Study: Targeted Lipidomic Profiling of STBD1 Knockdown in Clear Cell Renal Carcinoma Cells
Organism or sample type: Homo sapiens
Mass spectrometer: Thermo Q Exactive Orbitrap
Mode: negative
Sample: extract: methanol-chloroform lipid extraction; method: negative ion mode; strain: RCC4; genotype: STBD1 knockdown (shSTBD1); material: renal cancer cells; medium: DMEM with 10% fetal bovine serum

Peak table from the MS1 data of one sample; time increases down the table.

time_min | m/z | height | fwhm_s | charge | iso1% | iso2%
1.93 | 231.871 | 1.7e4 | 16 | - | - | -
1.93 | 683.283 | 1.5e4 | 8 | - | - | -
1.93 | 614.269 | 1.5e4 | 16 | - | - | -
1.93 | 281.213 | 1.3e4 | 8 | - | - | -
1.96 | 506.289 | 1.3e5 | 11 | 1 | 27 | -
1.96 | 621.313 | 6.1e4 | 11 | 1 | 27 | -
1.96 | 689.301 | 3.9e4 | 11 | - | - | -
1.96 | 511.305 | 3.8e4 | 13 | - | - | -
1.96 | 524.300 | 2.8e4 | 11 | - | - | -
1.96 | 368.317 | 2.7e4 | 8 | - | - | -
1.96 | 698.288 | 2.4e4 | 12 | - | - | -
1.96 | 757.288 | 2.3e4 | 10 | - | - | -
1.99 | 671.268 | 3.3e4 | 10 | - | - | -
1.99 | 524.336 | 3.1e4 | 12 | 1 | 29 | -
1.99 | 681.297 | 2.5e4 | 10 | - | - | -
1.99 | 698.324 | 1.6e4 | 18 | - | - | -
1.99 | 582.321 | 1.5e4 | 8 | - | - | -
2.02 | 225.798 | 1.3e4 | 11 | - | - | -
2.10 | 526.352 | 1.3e5 | 11 | 1 | 30 | 5
2.10 | 402.302 | 2.8e4 | 11 | 1 | 26 | -
2.13 | 554.347 | 2.2e4 | 11 | 1 | 35 | -
2.16 | 248.962 | 4.1e4 | 17 | - | - | -
2.16 | 504.272 | 3.7e4 | 11 | 1 | 26 | -
2.16 | 572.259 | 2.0e4 | 11 | - | - | -
2.16 | 655.423 | 2.0e4 | 11 | 1 | 37 | -
2.21 | 438.300 | 1.1e5 | 11 | 1 | 22 | -
2.21 | 552.368 | 4.6e4 | 11 | 1 | 26 | -
2.23 | 462.300 | 1.5e5 | 12 | 1 | 25 | -
2.23 | 530.288 | 1.3e4 | 9 | - | - | -
2.26 | 401.143 | 1.8e4 | 11 | 1 | 33 | -
2.33 | 464.316 | 3.0e4 | 11 | 1 | 27 | -
2.36 | 346.872 | 4.4e4 | 6 | - | - | -
2.36 | 348.870 | 3.2e4 | 6 | - | - | -
2.36 | 248.987 | 3.2e4 | 215 | - | - | -
2.36 | 377.143 | 2.5e4 | 8 | - | - | -
2.36 | 206.950 | 2.2e4 | 6 | - | - | -
2.36 | 248.991 | 1.3e4 | 60 | - | - | -
2.36 | 358.243 | 1.3e4 | 12 | - | - | -
2.48 | 271.228 | 1.2e5 | 13 | 1 | 17 | -
2.48 | 772.326 | 1.3e4 | 11 | - | - | -
2.51 | 704.338 | 2.3e4 | 12 | - | - | -
2.53 | 636.350 | 4.4e4 | 12 | 1 | 30 | -
2.53 | 450.300 | 2.7e4 | 13 | - | - | -
2.56 | 508.341 | 2.0e4 | 12 | 1 | 34 | -
2.58 | 419.302 | 1.2e4 | 11 | - | - | -
2.60 | 427.159 | 6.3e4 | 10 | 1 | 44 | -
2.60 | 472.157 | 3.7e4 | 10 | 1 | 45 | -
2.60 | 456.162 | 2.4e4 | 10 | - | - | -
2.60 | 523.350 | 1.9e4 | 11 | - | - | -
2.63 | 297.244 | 8.2e4 | 15 | 1 | 22 | -
2.63 | 356.130 | 5.9e4 | 10 | 1 | 18 | -
2.63 | 594.379 | 3.3e4 | 11 | 1 | 33 | -
2.63 | 548.298 | 2.5e4 | 11 | 1 | 32 | -
2.63 | 346.101 | 2.3e4 | 7 | - | - | -
2.63 | 428.188 | 2.1e4 | 8 | - | - | -
2.63 | 616.285 | 1.8e4 | 10 | - | - | -
2.66 | 372.125 | 3.2e4 | 8 | - | - | -
2.66 | 328.135 | 3.2e4 | 10 | - | - | -
2.66 | 474.193 | 1.3e4 | 10 | - | - | -
2.66 | 464.164 | 1.3e4 | 14 | - | - | -
2.74 | 506.326 | 1.8e4 | 23 | - | - | -
2.78 | 473.283 | 1.8e4 | 12 | - | - | -
2.78 | 492.109 | 1.7e4 | 12 | - | - | -
2.81 | 353.143 | 1.1e5 | 11 | - | - | -
2.81 | 429.196 | 8.5e4 | 11 | 1 | 26 | -
2.81 | 667.534 | 5.4e4 | 9 | 1 | 42 | -
2.81 | 382.146 | 5.1e4 | 11 | 1 | 25 | -
2.81 | 412.193 | 4.8e4 | 19 | 1 | 34 | -
2.81 | 403.159 | 4.4e4 | 11 | 1 | 31 | -
2.81 | 398.141 | 3.4e4 | 11 | 1 | 30 | -
2.81 | 429.267 | 2.5e4 | 11 | - | - | -
2.81 | 403.268 | 2.2e4 | 9 | - | - | -
2.81 | 462.256 | 1.6e4 | 11 | - | - | -
2.81 | 666.537 | 1.4e4 | 7 | - | - | -
2.84 | 354.151 | 3.3e4 | 11 | - | - | -
2.84 | 454.135 | 2.8e4 | 17 | 1 | 32 | 66
2.84 | 448.157 | 2.4e4 | 10 | - | - | -
2.84 | 396.349 | 1.8e4 | 9 | 1 | 21 | -
2.84 | 432.162 | 1.7e4 | 12 | - | - | -
2.84 | 367.265 | 1.3e4 | 18 | - | - | -
2.86 | 490.112 | 1.9e4 | 11 | 1 | 35 | -
2.86 | 372.117 | 1.4e4 | 11 | - | - | -
2.92 | 552.368 | 1.9e4 | 16 | - | - | -
2.96 | 458.177 | 2.8e4 | 11 | 1 | 32 | -
2.99 | 429.175 | 6.3e4 | 9 | 1 | 35 | -
2.99 | 474.172 | 4.1e4 | 11 | 1 | 31 | -
3.02 | 342.248 | 2.8e4 | 12 | - | - | -
3.04 | 600.291 | 1.9e4 | 12 | - | - | -
3.07 | 379.159 | 1.1e5 | 10 | 1 | 25 | -
3.07 | 554.384 | 5.5e4 | 13 | 1 | 42 | -
3.07 | 424.157 | 4.8e4 | 11 | - | - | -
3.07 | 408.162 | 4.5e4 | 10 | 1 | 25 | -
3.07 | 532.303 | 3.5e4 | 12 | 1 | 29 | -
3.07 | 398.133 | 1.5e4 | 11 | - | - | -
3.10 | 668.278 | 1.2e4 | 10 | - | - | -
3.19 | 466.331 | 1.2e5 | 10 | 1 | 25 | -
3.19 | 341.143 | 6.8e4 | 10 | - | - | -
3.19 | 342.151 | 1.8e4 | 6 | - | - | -
3.19 | 551.330 | 1.5e4 | 10 | - | - | -
3.19 | 675.336 | 1.4e4 | 7 | 1 | 42 | -
